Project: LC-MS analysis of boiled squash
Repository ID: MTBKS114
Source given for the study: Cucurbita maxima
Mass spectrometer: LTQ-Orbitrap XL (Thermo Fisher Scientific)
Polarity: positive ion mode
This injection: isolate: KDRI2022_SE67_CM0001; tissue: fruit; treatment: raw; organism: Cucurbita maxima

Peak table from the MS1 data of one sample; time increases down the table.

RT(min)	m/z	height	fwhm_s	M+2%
30.40	284.018	8.6e4	994	-
30.48	645.292	7.1e4	10	-
30.51	225.148	8.1e4	12	-
30.57	171.149	4.4e5	43	-
30.57	235.185	2.6e5	15	-
30.57	1147.758	1.0e5	262	-
30.62	378.042	9.2e4	23	-
30.65	235.176	1.6e5	17	-
30.71	235.187	1.7e5	13	-
30.84	145.050	2.3e5	435	-
30.87	577.222	7.0e4	10	-
31.21	235.191	6.8e4	58	-
31.29	141.127	1.1e5	12	-
31.32	235.175	1.5e5	40	-
31.34	348.274	2.5e5	22	-
31.34	353.230	8.4e4	13	-
31.37	295.227	1.6e5	12	-
31.37	213.148	1.2e5	10	-
31.37	195.138	1.1e5	7	-
31.40	378.042	8.6e4	18	-
31.54	525.269	8.7e4	10	-
31.62	244.191	6.0e5	10	-
31.62	235.186	2.1e5	30	-
31.62	235.175	1.8e5	28	-
31.62	226.180	1.1e5	10	-
31.70	235.175	1.7e5	30	-
31.84	274.274	8.2e4	8	-
31.87	378.043	9.1e4	33	-
31.96	365.196	1.3e5	10	-
31.96	382.222	7.1e4	8	-
32.09	235.176	1.5e5	13	-
32.23	235.168	6.9e4	33	-
32.37	235.175	1.6e5	42	-
32.40	469.354	7.6e4	633	-
32.45	235.176	1.5e5	15	-
32.54	235.175	2.0e5	17	-
32.54	235.169	7.7e4	23	-
32.59	818.982	7.6e4	421	-
32.62	235.186	1.9e5	43	-
32.67	378.043	9.0e4	18	-
32.73	235.175	1.4e5	20	-
32.81	534.936	6.7e4	28	-
32.87	214.180	9.1e4	15	-
32.95	378.041	1.1e5	12	-
32.95	376.046	6.7e4	78	-
33.01	287.141	7.9e4	10	-
33.09	235.187	1.3e5	15	-
33.14	316.284	1.3e5	8	-
33.20	171.149	4.0e5	264	-
33.25	235.175	1.8e5	25	-
33.25	174.128	1.5e5	1955	-
33.31	258.243	7.8e4	10	-
33.39	1158.625	6.6e4	20	-
33.45	627.281	1.8e5	10	7
33.50	880.500	1.4e5	54	-
33.53	880.700	1.6e5	48	-
33.56	235.185	3.0e5	38	-
33.56	235.187	1.5e5	8	-
33.56	378.042	1.2e5	52	-
33.58	1144.635	1.7e5	36	-
33.58	880.901	1.5e5	54	-
33.58	881.101	9.3e4	66	-
33.61	881.302	9.3e4	30	-
33.83	1144.384	1.2e5	41	-
33.86	235.176	2.3e5	25	-
33.86	1145.136	1.1e5	34	-
33.97	816.985	1.3e5	422	-
34.05	235.176	2.3e5	21	-
34.05	230.248	1.5e5	10	-
34.08	856.454	1.1e5	8	-
34.13	541.615	1.7e5	188	-
34.13	551.351	1.5e5	391	-
34.16	889.301	1.7e5	37	-
34.19	235.174	2.0e5	24	-
34.19	814.988	1.4e5	421	-
34.22	889.101	1.2e5	39	-
34.22	376.046	6.9e4	65	-
34.24	235.191	6.7e4	43	-
34.32	889.502	1.4e5	36	-
34.32	889.702	8.2e4	34	-
34.40	271.085	4.3e5	14	-
34.40	899.336	7.5e4	26	-
34.43	269.065	2.0e5	12	-
34.45	1111.626	1.1e5	28	-
34.48	314.139	1.7e5	15	-
34.48	288.054	1.7e5	12	-
34.48	422.091	1.3e5	10	-
34.48	1111.375	1.2e5	30	-
34.48	369.005	9.9e4	14	-
34.48	599.129	7.0e4	9	46
34.50	564.114	3.2e5	9	-
34.50	307.037	2.9e5	15	8
34.50	430.077	2.4e5	10	-
34.50	556.128	2.4e5	10	-
34.50	648.106	1.1e5	12	-
34.50	818.412	9.9e4	910	-
34.50	690.165	9.3e4	9	-
34.50	270.076	8.1e4	12	-
34.50	548.139	8.1e4	9	-
34.53	644.112	3.2e5	14	99
34.53	296.040	1.3e5	14	-
34.53	270.090	1.2e5	12	-
34.53	1111.125	1.0e5	21	-
34.53	195.044	7.5e4	17	-
34.55	182.517	8.3e4	17	-
34.70	889.101	1.1e5	33	-
34.70	856.454	8.6e4	8	-
34.73	313.237	1.2e5	14	-
34.76	260.222	1.1e5	11	-
34.76	889.702	9.9e4	29	-
34.78	318.300	6.5e5	8	-
34.78	889.502	1.3e5	24	-
34.84	298.274	2.8e5	10	-
34.86	1020.339	1.2e5	59	-
34.86	235.191	6.9e4	26	-
34.92	235.184	2.8e5	27	-
34.92	1146.754	1.2e5	116	-
34.92	378.042	9.8e4	11	-
34.92	1020.089	8.1e4	65	-
34.95	235.175	1.8e5	38	-
34.97	349.201	2.4e5	13	-
35.03	585.271	1.4e5	12	-
35.17	235.175	2.2e5	44	-
35.22	235.176	1.9e5	23	-
35.25	1147.758	9.4e4	123	-
35.33	235.169	7.9e4	28	-
35.44	1020.590	8.5e4	67	-
35.52	816.985	1.3e5	116	-
35.52	235.187	1.3e5	12	-
35.55	228.196	2.0e5	18	-
35.55	223.064	1.1e5	16	-
35.63	378.042	1.0e5	59	-
35.82	328.284	1.0e5	8	-
35.85	235.184	2.3e5	13	-
36.02	617.420	1.3e5	15	10
36.13	814.988	1.3e5	119	-
36.18	235.175	2.1e5	56	-
36.21	272.222	8.1e4	10	-
36.32	694.401	1.3e5	10	-
36.32	699.356	6.8e4	10	-
36.48	235.176	1.6e5	29	-
36.48	818.982	7.0e4	116	-
36.59	858.470	9.0e4	11	-
36.64	811.310	1.9e5	8	10
36.64	995.454	1.2e5	10	17
36.64	795.335	1.2e5	8	-
36.67	432.238	5.6e5	11	2
36.67	425.136	3.8e5	13	7
36.67	762.211	1.1e5	11	75
36.67	621.353	7.2e4	11	-
36.70	173.154	1.9e5	20	-
36.70	287.162	7.9e4	21	-
36.70	235.170	7.5e4	16	-
36.75	617.420	1.4e5	15	12
36.81	1092.819	8.5e4	13	-
36.83	1092.318	1.7e5	15	-
36.83	1092.067	1.4e5	13	-
36.92	158.154	2.8e5	13	-
36.92	283.096	2.4e5	10	-
36.92	378.042	9.5e4	33	-
36.97	699.356	7.1e4	10	-
37.00	694.401	8.2e4	10	-
37.11	235.175	2.1e5	23	-
37.13	235.192	7.6e4	41	-
37.27	235.189	9.4e4	18	-
37.30	476.277	2.0e5	8	-
37.38	235.175	2.1e5	31	-
37.38	235.187	1.4e5	10	-
37.40	235.176	1.4e5	11	-
37.54	235.169	9.8e4	29	-
37.62	235.174	2.0e5	13	-
37.62	534.936	8.7e4	36	-
37.68	171.149	3.5e5	722	-
37.70	235.190	7.9e4	49	-
37.76	235.184	2.4e5	54	-
37.76	1251.682	1.4e5	33	-
37.76	843.454	1.0e5	230	16
37.78	235.175	2.1e5	26	-
37.81	1270.711	3.1e5	15	-
37.81	1251.933	1.9e5	34	-
37.81	953.786	1.5e5	11	-
37.81	953.535	1.2e5	17	-
37.81	954.287	7.9e4	13	-
37.81	740.523	7.5e4	342	-
37.92	476.277	2.2e5	10	-
38.03	235.186	2.2e5	46	-
38.03	235.176	2.1e5	20	-
38.06	304.300	9.2e4	10	-
38.09	235.170	7.0e4	28	-
38.19	235.175	1.6e5	15	-
38.22	1102.700	3.5e5	1532	-
38.38	551.853	1.2e5	615	-
38.44	235.184	3.4e5	23	-
38.44	235.168	8.2e4	16	-
38.47	696.416	1.2e5	8	-
38.47	701.372	7.8e4	10	-
38.49	235.176	1.6e5	11	-
38.49	378.043	1.1e5	11	-
38.52	551.351	1.9e5	638	-
38.60	518.324	3.4e5	13	4
38.65	235.175	2.1e5	26	-
38.65	1120.730	7.5e4	597	-
38.68	1118.723	3.3e5	684	-
38.68	235.169	7.3e4	26	-
38.84	329.005	9.7e4	15	27
38.84	327.008	9.1e4	18	-
38.84	235.171	6.7e4	23	-
38.90	235.169	8.5e4	28	-
38.98	235.188	9.5e4	26	-
39.20	696.416	1.6e5	10	9
39.20	701.372	1.3e5	10	-
39.23	195.088	6.0e5	52	-
39.23	236.178	1.6e5	942	-
39.23	599.409	8.5e4	28	-
39.31	518.324	4.2e5	12	4
39.31	235.175	1.9e5	47	-
39.47	449.675	9.6e4	10	-
39.47	297.112	8.8e4	18	-
39.52	378.043	1.0e5	16	-
39.55	615.404	1.6e5	24	11
39.58	235.169	9.1e4	32	-
39.69	478.293	4.2e5	10	3
39.96	295.227	8.2e4	10	-
40.01	541.615	2.3e5	826	-
40.04	235.184	4.2e5	7	-
40.04	378.042	1.4e5	20	-
40.06	315.253	1.3e5	10	-
40.06	297.242	7.7e4	13	-
40.09	1103.321	2.7e5	13	-
40.12	1102.820	5.5e5	12	-
40.12	1102.569	4.3e5	12	-
40.12	1102.319	1.7e5	13	-
40.12	1469.423	1.5e5	15	-
40.26	235.170	9.9e4	10	-
40.26	235.190	8.5e4	23	-
40.28	310.235	1.0e5	13	-
40.39	535.271	6.5e4	13	-
40.42	235.185	2.9e5	16	-
40.42	343.266	1.3e5	44	-
40.42	378.042	1.2e5	19	-
40.42	383.258	7.0e4	38	-
40.44	235.176	1.6e5	6	-
40.72	235.174	2.0e5	40	-
40.80	537.303	9.2e4	11	-
40.82	532.348	1.1e5	10	-
40.88	194.118	2.7e5	11	-
40.96	677.372	7.2e4	11	-
41.01	332.331	1.5e5	8	-
41.14	235.190	9.9e4	19	-
41.25	235.175	2.4e5	42	-
41.39	235.175	2.9e5	34	-
41.39	376.046	8.9e4	69	-
41.39	376.026	7.7e4	71	-
41.57	454.293	1.8e5	13	-
41.63	235.185	3.2e5	32	-
41.68	358.368	1.3e5	11	-
41.68	378.042	1.0e5	10	-
41.84	599.409	4.6e5	19	9
41.90	235.176	2.4e5	18	-
41.90	235.169	8.8e4	45	-
41.92	1101.696	5.1e5	1569	-
41.92	1119.727	2.1e5	682	-
41.92	235.191	8.6e4	35	-
42.11	170.096	4.2e5	8	-
42.11	833.518	6.8e4	347	-
42.22	170.096	6.4e5	11	-
42.22	277.216	2.8e5	11	-
42.22	381.243	1.2e5	226	-
42.27	213.148	3.0e5	13	-
42.35	341.251	8.7e4	355	-
42.35	542.322	6.7e4	15	-
42.38	541.280	6.3e5	877	-
42.52	476.275	1.4e5	13	-
42.57	235.184	4.5e5	13	-
42.57	235.176	2.0e5	15	-
42.57	378.042	1.5e5	25	-
42.57	780.542	7.5e4	152	-
42.57	376.027	7.3e4	34	-
42.57	609.299	7.2e4	19	-
42.76	779.541	3.7e5	192	-
42.76	1103.703	1.2e5	1101	-
42.76	599.409	9.9e4	12	-
42.78	235.168	7.6e4	54	-
42.83	376.047	7.1e4	112	-
42.88	480.308	2.7e5	13	-
43.04	235.175	2.8e5	18	-
43.04	235.186	2.2e5	62	-
43.23	535.270	9.9e4	8	-
43.36	539.319	1.2e5	11	-
43.36	534.364	9.9e4	11	-
43.36	499.326	8.3e4	10	-
43.39	235.191	1.1e5	65	-
43.47	378.045	1.0e5	29	-
43.50	391.245	8.6e4	10	-
43.63	535.271	7.7e4	26	-
43.74	480.308	2.8e5	13	-
43.74	235.175	2.7e5	29	-
43.74	376.027	7.3e4	69	-
43.79	714.507	1.7e5	161	-
43.79	360.362	9.1e4	10	-
43.84	144.982	3.0e5	188	-
43.92	293.211	7.4e4	13	-
44.00	534.364	9.5e4	11	-
44.03	539.319	1.2e5	13	-
44.08	235.176	4.3e5	11	-
44.08	235.185	3.1e5	69	-
44.08	784.573	2.0e5	320	-
44.08	573.488	1.6e5	708	-
44.08	376.030	1.4e5	13	-
44.08	376.046	8.5e4	30	-
44.16	378.042	1.0e5	6	-
44.32	236.178	2.0e5	309	-
44.32	702.507	1.9e5	838	-
44.32	760.585	1.6e5	519	-
44.32	784.589	1.4e5	408	-
44.32	378.046	9.1e4	35	-
44.32	715.510	7.2e4	147	-
44.32	574.491	7.0e4	639	-
44.35	235.170	1.1e5	27	-
44.35	496.340	9.1e4	16	-
44.40	740.452	9.4e4	11	-
44.46	279.232	1.8e5	13	-
44.59	235.175	2.7e5	51	-
44.59	378.042	1.5e5	19	-
44.59	775.568	1.0e5	104	-
44.59	376.028	7.2e4	53	-
44.83	774.565	2.1e5	93	-
44.91	235.176	2.5e5	10	-
45.09	376.047	7.9e4	35	-
45.12	358.980	1.2e5	17	34
45.20	235.185	3.2e5	19	-
45.36	380.041	7.6e4	335	-
45.39	758.560	1.9e5	273	-
45.49	376.028	7.7e4	38	-
45.55	772.549	3.4e5	144	-
45.55	235.170	7.0e4	29	-
45.60	235.175	2.6e5	30	-
45.60	378.043	1.3e5	16	-
45.65	295.227	1.8e5	11	-
45.76	316.284	3.9e5	14	-
45.76	338.266	8.3e4	11	-
45.86	235.175	2.4e5	19	-
45.86	380.041	7.4e4	27	-
45.89	685.480	2.7e5	593	-
45.89	773.552	1.6e5	143	-
45.89	785.590	9.4e4	328	-
45.89	761.589	8.2e4	408	-
45.92	518.322	2.1e5	22	-
46.05	235.184	3.8e5	21	-
46.07	295.227	1.7e5	11	-
46.13	235.175	2.8e5	24	-
46.13	376.026	8.2e4	29	-
46.21	601.425	1.6e5	9	11
46.21	235.169	1.4e5	8	-
46.21	786.601	1.1e5	618	-
46.21	406.329	7.1e4	55	-
46.23	522.355	4.5e5	22	-
46.23	583.414	1.9e5	9	-
46.29	544.337	7.4e4	21	-
46.44	534.936	8.7e4	8	-
46.47	235.170	8.5e4	14	-
46.47	376.026	6.6e4	31	-
46.63	527.204	8.3e4	11	-
46.63	1158.344	7.7e4	82	-
46.76	1158.010	6.6e4	60	-
46.86	802.536	5.6e5	183	-
46.89	235.185	3.0e5	36	-
46.89	235.187	1.9e5	9	-
46.89	378.042	1.3e5	13	-
46.89	794.531	1.2e5	178	-
47.13	717.526	1.1e5	152	-
47.13	1388.828	7.1e4	157	-
47.15	235.187	1.6e5	12	-
47.23	782.553	7.7e4	8	-
47.28	716.523	2.4e5	155	-
47.28	541.334	7.4e4	12	-
47.33	635.431	1.2e5	30	-
47.36	583.415	1.2e5	13	-
47.36	659.419	8.6e4	28	-
47.38	144.982	4.4e5	203	-
47.38	376.027	7.8e4	47	-
47.41	235.176	2.9e5	9	-
47.44	235.186	2.7e5	6	-
47.44	235.175	2.3e5	17	-
47.44	380.041	8.6e4	91	-
47.65	279.159	9.1e4	20	-
47.67	535.271	7.3e4	17	-
47.70	1200.690	6.6e4	126	-
47.78	235.192	9.6e4	28	-
47.80	235.186	3.1e5	56	-
47.80	235.175	2.3e5	27	-
47.80	380.041	7.9e4	26	-
47.85	297.242	7.9e4	22	-
48.01	144.982	4.9e5	42	-
48.01	617.420	1.5e5	44	-
48.01	376.046	9.3e4	33	-
48.01	380.041	7.9e4	31	-
48.11	320.256	7.5e4	12	-
48.14	283.263	1.9e5	11	-
48.24	144.982	5.1e5	12	-
